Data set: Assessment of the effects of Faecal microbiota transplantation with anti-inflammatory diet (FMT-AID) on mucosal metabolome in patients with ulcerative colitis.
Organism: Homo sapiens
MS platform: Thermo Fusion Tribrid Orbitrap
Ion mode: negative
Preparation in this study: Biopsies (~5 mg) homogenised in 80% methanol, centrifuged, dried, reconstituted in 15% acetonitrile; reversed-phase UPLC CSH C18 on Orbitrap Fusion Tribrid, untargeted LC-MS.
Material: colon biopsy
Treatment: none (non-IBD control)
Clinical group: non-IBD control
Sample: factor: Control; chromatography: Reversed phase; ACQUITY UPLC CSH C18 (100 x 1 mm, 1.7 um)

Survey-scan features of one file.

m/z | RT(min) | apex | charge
290.946 | 0.91 | 2.9e4 | -
181.900 | 0.91 | 2.7e4 | -
504.053 | 0.91 | 2.7e4 | -
421.039 | 0.91 | 2.4e4 | -
343.020 | 0.91 | 2.3e4 | -
533.068 | 0.91 | 2.3e4 | -
429.058 | 0.91 | 2.0e4 | -
447.031 | 0.91 | 1.5e4 | -
268.983 | 0.91 | 1.4e4 | -
82.979 | 0.91 | 1.3e4 | -
288.988 | 0.94 | 9.5e4 | -
368.999 | 0.94 | 9.5e4 | -
276.929 | 0.94 | 9.5e4 | -
371.015 | 0.94 | 9.0e4 | -
259.031 | 0.94 | 8.8e4 | -
476.958 | 0.94 | 6.4e4 | -
110.976 | 0.94 | 6.2e4 | -
560.079 | 0.94 | 5.8e4 | -
137.892 | 0.94 | 5.2e4 | -
290.088 | 0.94 | 4.8e4 | -
266.958 | 0.94 | 4.0e4 | -
197.895 | 0.94 | 3.6e4 | -
711.221 | 0.94 | 3.4e4 | -
388.065 | 0.94 | 3.3e4 | -
154.975 | 0.94 | 3.0e4 | -
541.035 | 0.94 | 3.0e4 | -
574.936 | 0.94 | 2.7e4 | -
192.967 | 0.94 | 2.7e4 | -
268.916 | 0.94 | 2.6e4 | -
198.996 | 0.94 | 2.6e4 | -
378.961 | 0.94 | 2.6e4 | -
364.945 | 0.94 | 2.4e4 | -
319.812 | 0.94 | 2.4e4 | -
310.985 | 0.94 | 2.3e4 | -
412.883 | 0.94 | 2.2e4 | -
152.002 | 0.94 | 2.2e4 | -
303.817 | 0.94 | 2.0e4 | -
101.934 | 0.94 | 2.0e4 | -
138.980 | 0.94 | 1.9e4 | -
552.954 | 0.94 | 1.8e4 | -
381.812 | 0.94 | 1.8e4 | -
194.901 | 0.94 | 1.7e4 | -
306.939 | 0.94 | 1.7e4 | -
210.911 | 0.94 | 1.6e4 | -
424.966 | 0.94 | 1.5e4 | -
299.926 | 0.94 | 1.3e4 | -
358.948 | 0.97 | 9.4e4 | -
294.999 | 0.97 | 9.4e4 | -
557.009 | 0.97 | 5.5e4 | -
258.975 | 0.97 | 5.1e4 | -
326.065 | 0.97 | 4.4e4 | -
118.948 | 0.97 | 4.4e4 | -
477.042 | 0.97 | 4.1e4 | -
132.923 | 0.97 | 3.6e4 | -
421.066 | 0.97 | 3.4e4 | -
500.058 | 0.97 | 2.9e4 | -
261.806 | 0.97 | 2.8e4 | -
416.937 | 0.97 | 2.7e4 | -
445.888 | 0.97 | 2.6e4 | -
505.073 | 0.97 | 2.4e4 | -
190.952 | 0.97 | 2.2e4 | -
639.012 | 0.97 | 2.2e4 | -
578.991 | 0.97 | 2.2e4 | -
198.970 | 0.97 | 2.0e4 | -
457.052 | 0.97 | 1.9e4 | -
90.994 | 0.97 | 1.9e4 | -
80.966 | 0.97 | 1.9e4 | -
146.962 | 0.97 | 1.7e4 | -
460.964 | 0.97 | 1.6e4 | -
138.890 | 0.97 | 1.5e4 | -
231.863 | 0.97 | 1.5e4 | -
313.010 | 0.97 | 1.3e4 | -
437.070 | 0.99 | 9.4e4 | -
275.018 | 0.99 | 7.1e4 | -
303.012 | 0.99 | 5.1e4 | -
252.973 | 0.99 | 4.8e4 | -
363.034 | 0.99 | 4.2e4 | -
232.940 | 0.99 | 4.1e4 | -
925.247 | 0.99 | 3.0e4 | -
190.973 | 0.99 | 2.7e4 | -
287.822 | 0.99 | 1.4e4 | -
459.068 | 1.02 | 8.5e4 | -
257.879 | 1.02 | 7.4e4 | -
201.006 | 1.02 | 6.4e4 | -
159.030 | 1.02 | 5.4e4 | -
259.876 | 1.02 | 4.7e4 | -
259.069 | 1.02 | 4.7e4 | -
221.903 | 1.02 | 3.1e4 | -
293.856 | 1.02 | 2.7e4 | -
199.033 | 1.02 | 2.2e4 | -
550.118 | 1.02 | 1.7e4 | -
835.285 | 1.02 | 1.1e4 | -
399.046 | 1.05 | 7.5e4 | -
161.026 | 1.05 | 6.6e4 | -
136.028 | 1.05 | 6.0e4 | -
310.994 | 1.05 | 4.5e4 | -
217.013 | 1.05 | 4.3e4 | -
148.044 | 1.05 | 4.1e4 | -
125.001 | 1.05 | 4.1e4 | -
211.001 | 1.05 | 3.2e4 | -
197.839 | 1.05 | 2.8e4 | -
126.998 | 1.05 | 2.6e4 | -
264.989 | 1.05 | 2.2e4 | -
160.030 | 1.05 | 2.2e4 | -
195.842 | 1.05 | 2.2e4 | -
201.017 | 1.05 | 2.1e4 | -
349.055 | 1.05 | 2.0e4 | -
133.018 | 1.05 | 1.9e4 | -
382.031 | 1.05 | 1.8e4 | -
231.016 | 1.05 | 1.4e4 | -
359.843 | 1.05 | 1.4e4 | -
397.031 | 1.05 | 1.4e4 | -
453.100 | 1.08 | 6.7e4 | -
385.070 | 1.08 | 4.5e4 | -
279.048 | 1.08 | 3.2e4 | -
413.061 | 1.08 | 3.1e4 | -
608.151 | 1.08 | 2.6e4 | -
280.036 | 1.08 | 2.6e4 | -
473.082 | 1.08 | 2.1e4 | -
239.821 | 1.08 | 1.2e4 | -
443.108 | 1.11 | 7.3e4 | -
245.810 | 1.11 | 6.7e4 | -
355.055 | 1.11 | 6.1e4 | -
435.090 | 1.11 | 5.1e4 | -
439.016 | 1.11 | 2.6e4 | -
362.987 | 1.11 | 2.5e4 | -
273.824 | 1.11 | 2.2e4 | -
271.827 | 1.11 | 2.2e4 | -
136.893 | 1.11 | 1.9e4 | -
298.911 | 1.11 | 1.9e4 | -
80.976 | 1.11 | 1.8e4 | -
367.927 | 1.11 | 1.8e4 | -
361.840 | 1.11 | 1.3e4 | -
360.998 | 1.14 | 4.8e4 | -
318.960 | 1.14 | 4.5e4 | -
200.934 | 1.14 | 3.3e4 | -
481.013 | 1.14 | 2.2e4 | -
143.970 | 1.14 | 2.2e4 | -
441.092 | 1.14 | 2.0e4 | -
323.866 | 1.14 | 2.0e4 | -
172.843 | 1.14 | 1.9e4 | -
169.834 | 1.14 | 1.7e4 | -
279.005 | 1.14 | 1.6e4 | -
398.999 | 1.14 | 1.4e4 | -
325.863 | 1.14 | 1.3e4 | -
306.058 | 1.17 | 6.5e4 | -
114.024 | 1.17 | 3.4e4 | -
298.963 | 1.17 | 2.9e4 | -
281.020 | 1.17 | 2.6e4 | -
90.994 | 1.17 | 2.6e4 | -
359.879 | 1.17 | 2.4e4 | -
91.002 | 1.17 | 2.2e4 | -
154.869 | 1.17 | 2.1e4 | -
213.017 | 1.17 | 1.8e4 | -
383.888 | 1.17 | 1.8e4 | -
78.919 | 1.17 | 1.7e4 | -
198.971 | 1.17 | 1.4e4 | -
168.944 | 1.17 | 1.3e4 | -
385.885 | 1.17 | 1.2e4 | -
349.908 | 1.17 | 9.4e3 | -
346.992 | 1.17 | 9.1e3 | -
152.996 | 1.20 | 8.4e4 | -
156.925 | 1.20 | 6.9e4 | -
221.835 | 1.20 | 4.9e4 | -
173.539 | 1.20 | 4.1e4 | -
140.930 | 1.20 | 1.9e4 | -
179.842 | 1.20 | 1.6e4 | -
302.965 | 1.20 | 1.2e4 | -
323.903 | 1.20 | 1.2e4 | -
156.866 | 1.20 | 1.1e4 | -
208.867 | 1.20 | 1.1e4 | -
321.809 | 1.20 | 9.8e3 | -
164.839 | 1.23 | 1.3e4 | -
212.887 | 1.23 | 1.3e4 | -
421.861 | 1.23 | 8.3e3 | -
223.832 | 1.26 | 3.1e4 | -
361.877 | 1.26 | 2.0e4 | -
80.917 | 1.26 | 1.8e4 | -
174.840 | 1.26 | 1.7e4 | -
251.863 | 1.26 | 1.6e4 | -
241.758 | 1.26 | 1.6e4 | -
96.922 | 1.26 | 1.1e4 | -
297.005 | 1.26 | 9.5e3 | -
256.997 | 1.29 | 3.0e4 | -
366.058 | 1.29 | 1.6e4 | -
210.951 | 1.29 | 1.6e4 | -
346.073 | 1.29 | 1.4e4 | -
199.810 | 1.29 | 1.4e4 | -
80.976 | 1.29 | 1.2e4 | -
243.755 | 1.29 | 1.1e4 | -
214.884 | 1.29 | 1.0e4 | -
386.086 | 1.29 | 9.9e3 | -
223.918 | 1.32 | 5.7e4 | -
208.954 | 1.32 | 4.6e4 | -
318.997 | 1.32 | 1.9e4 | -
195.806 | 1.32 | 1.8e4 | -
159.860 | 1.32 | 1.6e4 | -
214.892 | 1.32 | 1.2e4 | -
310.979 | 1.32 | 9.9e3 | -
176.837 | 1.32 | 7.3e3 | -
